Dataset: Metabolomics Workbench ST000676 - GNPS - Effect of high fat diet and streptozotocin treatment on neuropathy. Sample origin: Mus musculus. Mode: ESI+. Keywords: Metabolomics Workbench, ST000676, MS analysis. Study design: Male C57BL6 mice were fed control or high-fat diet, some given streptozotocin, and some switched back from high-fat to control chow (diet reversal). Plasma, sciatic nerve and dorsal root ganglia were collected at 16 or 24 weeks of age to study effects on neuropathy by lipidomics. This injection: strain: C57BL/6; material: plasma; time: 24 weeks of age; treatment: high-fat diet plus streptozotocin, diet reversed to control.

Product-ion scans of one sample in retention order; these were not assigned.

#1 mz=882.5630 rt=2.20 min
strong (>30%): 377.328 394.350 882.563
medium (5-30%): 195.123 532.279 533.286 550.306
weak (<5%): 531.281 549.310

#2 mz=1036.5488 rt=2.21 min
strong (>30%): 531.276 548.302
medium (5-30%): 397.204

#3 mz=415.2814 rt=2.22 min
strong (>30%): 295.195 415.282
medium (5-30%): 119.085 355.215
weak (<5%): 313.212

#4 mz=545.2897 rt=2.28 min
strong (>30%): 486.272
medium (5-30%): 59.062 104.109 146.978 184.071 485.284 487.233 528.347
weak (<5%): 267.064 340.287 485.260 485.269 543.593

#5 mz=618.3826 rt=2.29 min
strong (>30%): 618.378
medium (5-30%): 88.112 558.446 559.173
weak (<5%): 500.155 536.461 545.172 557.173 558.167 558.363 576.440 577.402 616.200

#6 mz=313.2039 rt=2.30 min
strong (>30%): 149.023 295.194
medium (5-30%): 91.054 205.087 313.207

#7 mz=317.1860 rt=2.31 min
strong (>30%): 317.185
medium (5-30%): 256.968 282.251 299.176 299.192
weak (<5%): 95.087 159.118 258.160 264.236 282.222 300.150

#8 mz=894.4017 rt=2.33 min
strong (>30%): 638.162 894.405
medium (5-30%): 594.167 616.179 656.175

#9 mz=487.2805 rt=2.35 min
strong (>30%): 487.281
weak (<5%): 146.982 217.109 219.052 225.065 235.110 281.077 301.139 341.300 353.131 430.078 430.095 431.181 446.127 469.268 485.693 485.740

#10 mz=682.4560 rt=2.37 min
strong (>30%): 554.337 622.343
medium (5-30%): 104.107 506.297 543.348 562.323 682.459
weak (<5%): 554.843

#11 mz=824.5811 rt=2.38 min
strong (>30%): 546.354 824.581
medium (5-30%): 465.238 487.279
weak (<5%): 568.322 568.345

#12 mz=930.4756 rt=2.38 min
strong (>30%): 616.176 674.234 930.473
medium (5-30%): 546.348 614.225
weak (<5%): 524.378 616.227

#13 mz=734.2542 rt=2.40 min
strong (>30%): 616.181
medium (5-30%): 546.356 674.233 734.257

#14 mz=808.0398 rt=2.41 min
strong (>30%): 546.355 808.038
medium (5-30%): 487.277 547.359

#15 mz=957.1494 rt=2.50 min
strong (>30%): 616.179 617.178 675.238 957.149
medium (5-30%): 546.354 674.234 816.016

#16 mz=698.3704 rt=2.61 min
strong (>30%): 638.160 638.313 698.372
medium (5-30%): 581.247 582.248 594.175 637.312 656.173
weak (<5%): 521.134 526.185

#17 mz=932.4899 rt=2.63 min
strong (>30%): 637.308 654.336
medium (5-30%): 581.243 932.491

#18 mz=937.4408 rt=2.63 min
strong (>30%): 301.142 659.292 937.448
weak (<5%): 637.308

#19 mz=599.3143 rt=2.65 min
strong (>30%): 531.278 599.315
medium (5-30%): 69.045 119.084 179.107 219.174 235.154 263.129 397.193 457.157 526.284 539.344 582.237
weak (<5%): 133.063 346.174 411.172 470.234 470.247 531.322 582.382

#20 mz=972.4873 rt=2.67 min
strong (>30%): 637.307 654.334 972.487
medium (5-30%): 581.245 638.312 655.336

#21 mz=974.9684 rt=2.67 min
strong (>30%): 637.307 659.290 974.965
medium (5-30%): 581.243 638.311 639.313 654.335 660.289 966.451
weak (<5%): 655.334

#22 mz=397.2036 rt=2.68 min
strong (>30%): 119.085 263.128 397.208
medium (5-30%): 133.062 135.080 315.230 380.279
weak (<5%): 107.084 113.059 129.054 133.101 207.097 379.305

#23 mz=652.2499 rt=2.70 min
strong (>30%): 635.292
medium (5-30%): 184.074
weak (<5%): 579.229

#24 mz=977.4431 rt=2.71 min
strong (>30%): 659.289 977.442
medium (5-30%): 660.295

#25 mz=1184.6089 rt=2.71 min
strong (>30%): 531.276 1184.607
medium (5-30%): 397.202 548.303 637.308 654.333

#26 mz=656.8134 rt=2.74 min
strong (>30%): 583.250 637.307 639.315 656.813
medium (5-30%): 525.182 527.187 581.241 582.252 584.255 616.179 640.316 654.334
weak (<5%): 638.312

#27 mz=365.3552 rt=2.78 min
strong (>30%): 151.095 152.099 348.319
medium (5-30%): 89.060 90.063 133.085

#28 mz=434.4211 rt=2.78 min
strong (>30%): 88.112 434.421
medium (5-30%): 120.086 349.209 399.329 417.215 417.328
weak (<5%): 119.088 211.075 378.093 381.312 393.291 417.169

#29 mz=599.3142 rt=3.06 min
strong (>30%): 531.278 599.321
medium (5-30%): 69.046 119.085 397.202 582.358
weak (<5%): 133.065 263.128 307.120 364.184 411.187

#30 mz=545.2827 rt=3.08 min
strong (>30%): 435.171 545.280
medium (5-30%): 183.041 229.002 379.109

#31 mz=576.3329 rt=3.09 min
strong (>30%): 531.276 576.340
medium (5-30%): 119.085 133.065 149.021 263.130 279.158 280.160 281.160 397.203 411.185
weak (<5%): 207.099

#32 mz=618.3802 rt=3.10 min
strong (>30%): 88.112 618.377
medium (5-30%): 531.277 559.171
weak (<5%): 88.078 119.084 263.123 397.202 435.172 500.151 558.161 558.211

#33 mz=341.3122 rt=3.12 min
strong (>30%): 59.062 301.142 341.310
medium (5-30%): 152.063 165.070 214.948 216.969 228.078 229.037 229.047 239.240 247.053 265.068 323.221 323.230
weak (<5%): 85.062

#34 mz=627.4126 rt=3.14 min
strong (>30%): 219.174 627.421
medium (5-30%): 301.145
weak (<5%): 610.395 617.164

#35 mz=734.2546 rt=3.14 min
strong (>30%): 616.181
medium (5-30%): 674.233 734.248

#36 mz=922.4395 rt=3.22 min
strong (>30%): 638.161 922.436
medium (5-30%): 594.169 656.169
weak (<5%): 521.139

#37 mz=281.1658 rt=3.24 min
strong (>30%): 149.023 150.025 151.028 281.166
medium (5-30%): 121.028 206.087 207.091
weak (<5%): 122.032 205.086

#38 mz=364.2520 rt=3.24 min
strong (>30%): 323.226 329.296 347.306
medium (5-30%): 255.258 364.256
weak (<5%): 254.258

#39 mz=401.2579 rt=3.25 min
strong (>30%): 323.228
medium (5-30%): 318.157 327.152 343.183 366.335 383.243 383.261 383.335
weak (<5%): 343.194

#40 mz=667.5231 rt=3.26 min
strong (>30%): 667.523
medium (5-30%): 309.212 323.226 607.498
weak (<5%): 327.221 341.234 383.249 665.401
